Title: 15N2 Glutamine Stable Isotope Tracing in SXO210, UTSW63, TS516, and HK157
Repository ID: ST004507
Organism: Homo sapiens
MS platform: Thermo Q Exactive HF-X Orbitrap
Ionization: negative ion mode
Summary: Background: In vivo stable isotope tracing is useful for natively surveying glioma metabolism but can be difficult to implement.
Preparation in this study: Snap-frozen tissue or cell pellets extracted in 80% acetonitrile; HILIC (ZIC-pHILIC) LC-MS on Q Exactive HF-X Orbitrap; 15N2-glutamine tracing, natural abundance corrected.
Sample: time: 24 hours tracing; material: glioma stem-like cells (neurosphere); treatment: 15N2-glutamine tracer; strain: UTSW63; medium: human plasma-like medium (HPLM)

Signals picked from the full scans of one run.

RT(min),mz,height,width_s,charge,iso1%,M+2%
7.82,698.078,1.6e5,8,-,-,-
7.82,277.931,1.5e5,10,-,-,-
7.82,366.049,1.5e5,94,-,-,-
7.82,162.842,1.4e5,7,-,-,-
7.82,287.911,1.4e5,6,-,-,-
7.82,173.056,1.4e5,6,-,-,-
7.82,214.048,1.3e5,11,-,-,-
7.82,231.018,1.2e5,9,-,-,-
7.82,255.898,1.2e5,10,-,-,-
7.82,181.038,1.1e5,6,-,-,-
7.82,360.010,1.1e5,9,-,-,-
7.82,328.925,1.1e5,6,-,-,-
7.82,173.968,1.0e5,8,-,-,-
7.82,316.901,9.8e4,9,-,-,-
7.82,300.893,9.7e4,8,-,-,-
7.82,126.029,9.2e4,9,-,-,-
7.82,260.925,7.6e4,10,-,-,-
7.82,139.938,7.3e4,9,-,-,-
7.82,115.003,6.6e4,7,-,-,-
7.82,137.035,6.0e4,18,-,-,-
7.82,77.626,5.9e4,10,-,-,-
7.82,126.019,5.8e4,39,-,-,-
7.82,168.949,5.7e4,34,-,-,-
7.83,466.123,4.5e5,5,-,-,-
7.83,323.963,4.2e5,5,-,-,-
7.83,127.051,4.0e5,5,-,-,-
7.83,215.026,3.9e5,11,-,-,-
7.83,224.806,3.6e5,7,-,-,-
7.83,215.028,3.4e5,6,-,-,-
7.83,103.066,3.2e5,5,-,-,-
7.83,306.076,3.1e5,9,-,-,-
7.83,214.975,2.9e5,7,-,-,-
7.83,195.051,2.7e5,6,-,-,-
7.83,239.924,2.6e5,10,-,-,-
7.83,333.915,2.5e5,13,-,-,-
7.83,346.993,2.4e5,5,-,-,-
7.83,356.915,2.4e5,9,-,-,-
7.83,139.999,1.6e5,275,-,-,-
7.83,132.946,1.5e5,7,-,-,-
7.83,240.978,1.3e5,3,-,-,-
7.83,162.982,1.2e5,10,-,-,-
7.83,332.922,1.1e5,11,-,-,-
7.83,321.049,1.1e5,5,-,-,-
7.83,176.056,9.0e4,10,-,-,-
7.83,299.880,8.7e4,10,-,-,-
7.83,329.831,8.6e4,10,-,-,-
7.83,357.839,8.5e4,10,-,-,-
7.83,77.637,7.7e4,7,-,-,-
7.83,103.040,6.7e4,6,-,-,-
7.85,294.052,4.6e5,3,-,-,-
7.85,134.894,3.6e5,13,-,-,-
7.85,88.004,2.7e5,29,-,-,-
7.85,293.175,1.6e5,20,-,-,-
7.85,299.965,1.3e5,14,-,-,-
7.85,720.060,1.2e5,7,-,-,-
7.85,134.047,1.1e5,13,-,-,-
7.85,122.024,1.1e5,122,-,-,-
7.85,101.062,1.1e5,11,-,-,-
7.85,126.031,7.7e4,14,-,-,-
7.85,236.105,6.4e4,10,-,-,-
7.87,207.011,3.4e5,7,-,-,-
7.87,286.772,1.3e5,5,-,-,-
7.87,662.102,1.3e5,10,-,-,-
7.87,302.746,1.2e5,3,-,-,-
7.87,282.777,9.8e4,6,-,-,-
7.87,105.019,7.9e4,17,-,-,-
7.87,264.970,6.8e4,3,-,-,-
7.87,154.965,6.2e4,14,-,-,-
7.87,140.985,5.6e4,8,-,-,-
7.89,260.032,2.4e5,550,-,-,-
7.89,268.801,1.5e5,5,-,-,-
7.89,266.804,9.5e4,5,-,-,-
7.89,317.101,7.7e4,5,-,-,-
7.89,262.973,7.7e4,5,-,-,-
7.89,275.054,5.9e4,5,-,-,-
7.89,184.938,5.2e4,10,-,-,-
7.89,137.024,4.9e4,13,-,-,-
7.89,562.035,3.9e4,5,-,-,-
7.89,116.080,2.8e4,7,-,-,-
7.91,96.977,7.6e4,23,-,-,-
7.91,121.944,7.6e4,9,-,-,-
7.91,231.098,5.7e4,16,-,-,-
7.91,176.981,4.7e4,7,-,-,-
7.93,119.947,2.2e5,10,-,-,-
7.93,316.879,1.2e5,7,-,-,-
7.93,413.028,1.1e5,7,-,-,-
7.93,169.038,8.7e4,6,-,-,-
7.93,74.962,6.8e4,12,-,-,-
7.93,229.059,6.1e4,5,-,-,-
7.93,318.876,5.2e4,7,-,-,-
7.93,134.943,4.0e4,6,-,-,-
7.93,230.916,3.3e4,7,-,-,-
7.95,412.031,8.1e4,7,-,-,-
7.95,141.013,4.6e4,17,-,-,-
7.95,90.028,4.0e4,14,-,-,-
7.95,146.966,3.9e4,5,-,-,-
7.95,167.994,3.8e4,17,-,-,-
7.95,250.947,3.5e4,12,-,-,-
7.95,270.935,3.4e4,9,-,-,-
7.95,99.045,3.1e4,10,-,-,-
7.97,189.004,2.6e5,6,-,-,-
7.97,156.001,2.3e5,53,-,-,-
7.97,118.969,1.7e5,9,-,-,-
7.97,116.934,8.3e4,201,-,-,-
7.97,191.002,7.7e4,6,-,-,-
7.97,238.910,7.6e4,7,-,-,-
7.97,176.983,6.4e4,15,-,-,-
7.97,222.936,6.0e4,5,-,-,-
7.97,237.091,5.4e4,27,-,-,-
7.97,335.902,5.4e4,12,-,-,-
7.97,223.020,5.2e4,15,-,-,-
7.97,236.992,5.2e4,45,-,-,-
7.97,136.943,2.9e4,6,-,-,-
7.97,332.853,2.8e4,7,-,-,-
7.97,315.883,2.7e4,5,-,-,-
7.99,286.912,4.5e5,9,-,-,-
7.99,76.970,3.4e5,10,-,-,-
7.99,173.957,2.3e5,15,-,-,-
7.99,114.019,1.8e5,9,-,-,-
7.99,95.980,1.2e5,56,-,-,-
7.99,136.991,1.1e5,58,-,-,-
7.99,213.049,9.9e4,6,-,-,-
7.99,234.921,7.7e4,7,-,-,-
7.99,246.981,7.6e4,14,-,-,-
7.99,158.989,7.3e4,64,-,-,-
7.99,155.947,6.7e4,9,-,-,-
7.99,287.911,6.6e4,9,-,-,-
7.99,153.028,6.2e4,5,-,-,-
7.99,208.990,5.6e4,8,-,-,-
7.99,292.891,5.2e4,12,-,-,-
7.99,216.023,4.7e4,5,-,-,-
7.99,101.079,4.5e4,13,-,-,-
7.99,141.018,4.5e4,8,-,-,-
7.99,236.918,3.6e4,13,-,-,-
7.99,80.012,3.3e4,9,-,-,-
7.99,115.015,3.3e4,10,-,-,-
7.99,278.928,3.3e4,6,-,-,-
7.99,349.022,2.9e4,8,-,-,-
8.01,174.954,1.6e5,13,-,-,-
8.01,156.998,1.3e5,61,-,-,-
8.01,132.043,9.0e4,7,-,-,-
8.01,305.011,7.5e4,5,-,-,-
8.01,418.901,4.1e4,12,-,-,-
8.01,127.001,3.7e4,7,-,-,-
8.03,72.993,3.5e5,8,-,-,-
8.03,113.035,2.2e5,8,-,-,-
8.03,270.101,2.1e5,397,-,-,-
8.03,232.979,2.0e5,14,-,-,-
8.03,262.955,6.7e4,15,-,-,-
8.03,249.055,5.8e4,5,-,-,-
8.03,156.028,5.4e4,8,-,-,-
8.03,204.970,5.3e4,15,-,-,-
8.03,311.109,4.6e4,5,-,-,-
8.03,169.098,4.6e4,12,-,-,-
8.03,313.931,4.1e4,7,-,-,-
8.03,331.071,3.6e4,9,-,-,-
8.03,141.013,3.5e4,6,-,-,-
8.03,135.045,3.1e4,18,-,-,-
8.03,131.018,2.6e4,6,-,-,-
8.05,231.018,3.7e5,8,-,-,-
8.05,283.029,3.4e5,9,-,-,-
8.05,361.007,3.0e5,10,-,-,-
8.05,235.953,2.0e5,15,-,-,-
8.05,367.105,1.3e5,7,-,-,-
8.05,305.044,1.1e5,16,-,-,-
8.05,246.020,6.6e4,5,-,-,-
8.05,185.057,5.7e4,7,-,-,-
8.05,155.037,5.6e4,58,-,-,-
8.05,95.962,5.6e4,7,-,-,-
8.05,118.951,4.7e4,15,-,-,-
8.05,154.928,4.5e4,6,-,-,-
8.05,444.041,4.4e4,7,-,-,-
8.05,286.991,4.4e4,5,-,-,-
8.05,339.927,3.9e4,16,-,-,-
8.05,156.944,3.9e4,14,-,-,-
8.05,208.879,3.4e4,9,-,-,-
8.05,236.953,2.7e4,6,-,-,-
8.06,122.985,4.8e5,8,-,-,-
8.06,182.058,4.8e5,8,-,-,-
8.06,178.972,2.4e5,7,-,-,-
8.06,218.035,2.1e5,8,-,-,-
8.06,282.033,8.8e4,8,-,-,-
8.06,346.055,7.9e4,9,-,-,-
8.06,243.029,7.1e4,9,-,-,-
8.06,220.032,7.0e4,8,-,-,-
8.06,95.025,7.0e4,14,-,-,-
8.06,159.077,6.6e4,14,-,-,-
8.06,189.077,5.9e4,18,-,-,-
8.06,154.966,5.7e4,28,-,-,-
8.06,181.072,4.8e4,12,-,-,-
8.06,180.944,4.4e4,9,-,-,-
8.06,180.952,4.2e4,13,-,-,-
8.06,185.154,4.1e4,16,-,-,-
8.06,109.006,3.5e4,13,-,-,-
8.06,178.072,3.4e4,5,-,-,-
8.08,244.059,2.9e5,9,-,-,-
8.08,147.042,2.5e5,6,-,-,-
8.08,288.066,1.8e5,9,-,-,-
8.08,204.988,1.3e5,7,-,-,-
8.08,160.007,8.9e4,6,-,-,-
8.08,140.011,7.7e4,8,-,-,-
8.08,227.201,7.4e4,24,-,-,-
8.08,386.017,6.8e4,8,-,-,-
8.08,511.124,6.7e4,6,-,-,-
8.08,140.986,6.2e4,16,-,-,-
8.08,127.999,6.0e4,51,-,-,-
8.08,94.963,5.6e4,34,-,-,-
8.08,174.992,5.0e4,15,-,-,-
8.08,237.124,4.7e4,21,-,-,-
8.08,112.004,3.4e4,17,-,-,-
8.10,329.055,3.7e5,11,-,-,-
8.10,102.056,2.7e5,3,-,-,-
8.10,273.086,2.5e5,9,-,-,-
8.10,345.029,1.5e5,9,1,22,-
8.10,254.078,1.4e5,9,-,-,-
8.10,210.088,1.2e5,7,-,-,-
8.10,228.099,1.0e5,9,-,-,-
8.10,143.046,9.4e4,9,-,-,-
8.10,284.098,8.2e4,6,-,-,-
8.10,278.000,7.2e4,7,-,-,-
8.10,213.991,7.2e4,7,-,-,-
8.10,76.520,6.7e4,9,-,-,-
8.10,299.026,5.9e4,13,-,-,-
8.10,351.037,5.8e4,8,-,-,-
8.10,114.056,5.1e4,22,-,-,-
8.10,289.063,5.0e4,6,-,-,-
8.10,177.034,4.7e4,6,-,-,-
8.10,337.898,4.5e4,14,-,-,-
8.10,362.039,4.0e4,6,-,-,-
8.10,695.080,3.6e4,5,-,-,-
8.10,304.060,3.6e4,8,-,-,-
8.10,379.135,3.2e4,6,-,-,-
8.12,245.078,3.5e5,7,-,-,-
8.12,366.014,2.0e5,8,-,-,-
8.12,350.040,1.7e5,8,-,-,-
8.12,296.051,1.3e5,7,-,-,-
8.12,236.030,9.0e4,8,-,-,-
8.12,410.050,8.9e4,6,-,-,-
8.12,388.014,7.3e4,7,-,-,-
8.12,137.018,6.2e4,42,-,-,-
8.12,214.108,6.1e4,6,-,-,-
8.12,211.964,4.9e4,27,-,-,-
8.12,367.011,4.7e4,7,-,-,-
8.12,160.949,4.6e4,12,-,-,-
8.12,85.999,4.4e4,10,-,-,-
8.12,204.913,4.2e4,12,-,-,-
8.12,242.085,4.0e4,12,-,-,-
8.12,246.074,3.2e4,6,-,-,-
8.12,356.898,2.8e4,13,-,-,-
8.14,95.976,8.9e4,9,-,-,-
8.14,242.985,8.9e4,265,-,-,-
8.14,306.063,8.8e4,8,-,-,-
8.14,186.038,8.0e4,6,-,-,-
8.14,161.994,6.7e4,6,-,-,-
8.14,196.983,5.0e4,13,-,-,-
8.14,74.033,4.9e4,26,-,-,-
8.14,239.059,4.7e4,30,-,-,-
8.14,160.015,4.4e4,31,-,-,-
8.14,432.043,4.0e4,7,-,-,-
8.16,376.033,1.2e5,146,-,-,-
8.16,351.093,7.0e4,9,-,-,-
8.16,72.009,6.9e4,10,-,-,-
8.16,383.083,6.4e4,5,-,-,-
8.16,101.042,4.9e4,30,-,-,-
8.16,185.082,4.4e4,53,-,-,-
8.16,318.022,3.8e4,7,-,-,-
8.16,126.905,3.6e4,48,-,-,-
8.18,131.082,3.3e5,10,-,-,-
8.18,195.051,1.4e5,18,-,-,-
8.18,240.062,8.5e4,9,-,-,-
8.18,93.009,6.1e4,17,-,-,-
8.18,117.055,5.4e4,35,-,-,-
8.18,513.067,5.4e4,9,-,-,-
8.18,115.920,4.5e4,15,-,-,-
8.18,169.062,3.9e4,6,-,-,-
8.20,174.088,3.6e5,10,-,-,-
8.20,225.986,1.4e5,10,-,-,-
8.20,224.806,1.4e5,17,-,-,-
8.20,497.093,1.1e5,7,-,-,-
8.20,138.982,9.9e4,6,-,-,-
8.20,535.049,9.5e4,7,-,-,-
8.20,519.075,9.4e4,6,-,-,-
8.20,138.019,7.1e4,63,-,-,-
8.20,149.994,6.3e4,36,-,-,-
8.20,187.061,6.0e4,21,-,-,-
8.20,113.061,5.2e4,21,-,-,-
8.20,101.079,4.7e4,20,-,-,-
8.20,142.929,4.7e4,36,-,-,-
8.20,110.940,4.3e4,31,-,-,-
8.20,99.020,3.9e4,36,-,-,-
8.22,332.052,2.6e5,6,-,-,-
8.22,228.049,2.5e5,8,-,-,-
8.22,360.042,2.3e5,7,-,-,-
8.22,250.019,2.2e5,8,-,-,-
8.22,152.002,1.9e5,6,-,-,-
8.22,129.019,1.8e5,10,-,-,-
8.22,231.023,1.7e5,9,-,-,-
8.22,327.996,9.5e4,6,-,-,-
8.22,206.001,9.3e4,8,-,-,-
8.22,251.028,8.9e4,10,-,-,-
8.22,370.007,8.6e4,5,-,-,-
8.22,205.001,7.0e4,7,-,-,-
8.22,245.971,6.7e4,5,-,-,-
8.22,300.890,5.7e4,14,-,-,-
8.22,297.152,5.4e4,21,-,-,-
8.22,85.004,5.0e4,31,-,-,-
8.22,144.066,4.5e4,14,-,-,-
8.22,172.970,4.3e4,9,-,-,-
8.22,209.029,4.3e4,37,-,-,-
8.24,359.045,5.3e5,7,1,10,-
8.24,184.001,4.8e5,8,-,-,-
8.24,169.025,4.2e5,8,-,-,-
8.24,354.034,3.6e5,6,-,-,-
8.24,338.060,3.6e5,6,-,-,-
8.24,390.992,3.2e5,7,-,-,-
8.24,376.015,3.0e5,7,-,-,-
8.24,204.004,2.7e5,9,-,-,-
8.24,320.011,2.1e5,9,-,-,-
8.24,100.040,2.0e5,10,-,-,-
8.24,184.998,1.3e5,8,-,-,-
8.24,224.804,1.2e5,10,-,-,-
8.24,244.023,1.1e5,8,-,-,-
8.24,369.010,1.1e5,7,-,-,-
8.24,85.029,1.0e5,12,-,-,-
8.24,145.062,9.9e4,10,-,-,-
8.24,281.978,8.8e4,10,-,-,-
8.24,195.906,8.7e4,49,-,-,-
8.24,228.036,5.9e4,7,-,-,-
8.24,566.036,5.8e4,5,-,-,-
8.24,488.162,4.7e4,6,-,-,-
8.24,94.030,4.5e4,72,-,-,-
8.24,140.035,4.5e4,17,-,-,-
8.24,158.126,2.9e4,14,-,-,-
8.26,266.004,3.5e5,10,-,-,-
8.26,146.050,3.2e5,9,-,-,-
8.26,147.009,1.9e5,7,-,-,-
8.26,391.989,1.4e5,7,1,30,-
8.26,241.960,1.2e5,10,-,-,-
8.26,157.062,1.2e5,9,-,-,-
8.26,219.062,1.1e5,8,-,-,-
8.26,181.015,1.1e5,23,-,-,-
8.26,102.075,1.0e5,7,-,-,-
8.26,267.002,9.0e4,10,-,-,-
8.26,272.032,7.0e4,86,-,-,-
8.26,219.978,6.8e4,7,-,-,-
8.26,305.996,6.2e4,14,-,-,-
8.26,164.994,4.8e4,51,-,-,-
8.26,343.091,4.6e4,8,-,-,-
8.26,109.942,4.2e4,39,-,-,-
8.26,409.945,4.2e4,7,-,-,-
8.26,229.047,3.9e4,27,-,-,-
8.26,213.186,3.7e4,7,-,-,-
8.26,77.628,3.3e4,7,-,-,-
8.26,110.007,3.2e4,34,-,-,-
8.28,250.031,3.5e5,11,-,-,-
8.28,290.023,7.1e4,10,-,-,-
8.28,208.020,5.1e4,13,-,-,-
8.28,301.065,4.9e4,5,-,-,-
8.28,341.109,4.8e4,17,-,-,-
8.29,334.125,8.8e4,12,-,-,-
8.29,380.905,4.7e4,20,-,-,-
8.29,321.087,4.4e4,5,-,-,-
8.29,144.991,3.2e4,10,-,-,-
8.31,129.033,1.2e5,10,-,-,-
8.31,175.061,6.1e4,20,-,-,-
8.31,96.977,6.0e4,9,-,-,-
8.31,160.061,5.4e4,7,-,-,-
8.31,339.199,5.2e4,48,-,-,-
8.31,366.014,3.3e4,14,-,-,-
8.33,154.062,1.6e5,27,-,-,-
8.33,429.023,1.5e5,8,-,-,-
8.33,132.026,9.9e4,3,-,-,-
8.33,139.975,5.4e4,18,-,-,-
8.33,132.038,3.3e4,7,-,-,-
8.33,401.130,2.9e4,9,-,-,-
8.33,94.993,2.9e4,7,-,-,-
8.35,116.928,1.9e5,33,-,-,-
8.35,89.037,1.9e5,6,-,-,-
8.35,267.072,1.5e5,12,-,-,-
8.35,377.085,1.4e5,15,1,16,34
8.35,236.015,1.3e5,8,-,-,-
8.35,169.986,7.0e4,7,-,-,-
8.35,488.096,6.2e4,7,-,-,-
8.35,92.928,6.2e4,22,-,-,-
8.35,362.906,5.2e4,27,-,-,-
8.35,350.040,4.3e4,18,-,-,-
8.35,94.998,4.2e4,21,-,-,-
8.35,112.004,3.6e4,19,-,-,-
8.35,176.056,3.4e4,12,-,-,-
8.35,157.994,3.2e4,34,-,-,-
8.37,154.012,2.6e5,7,-,-,-
8.37,115.003,2.6e5,7,-,-,-
8.37,428.026,1.8e5,9,-,-,-
8.37,429.058,1.6e5,8,-,-,-
8.37,430.055,1.3e5,9,-,-,-
8.37,251.989,1.2e5,7,-,-,-
8.37,251.070,1.0e5,9,-,-,-
8.37,287.049,6.9e4,6,-,-,-
8.37,487.100,5.9e4,9,-,-,-
8.37,155.009,5.5e4,10,-,-,-
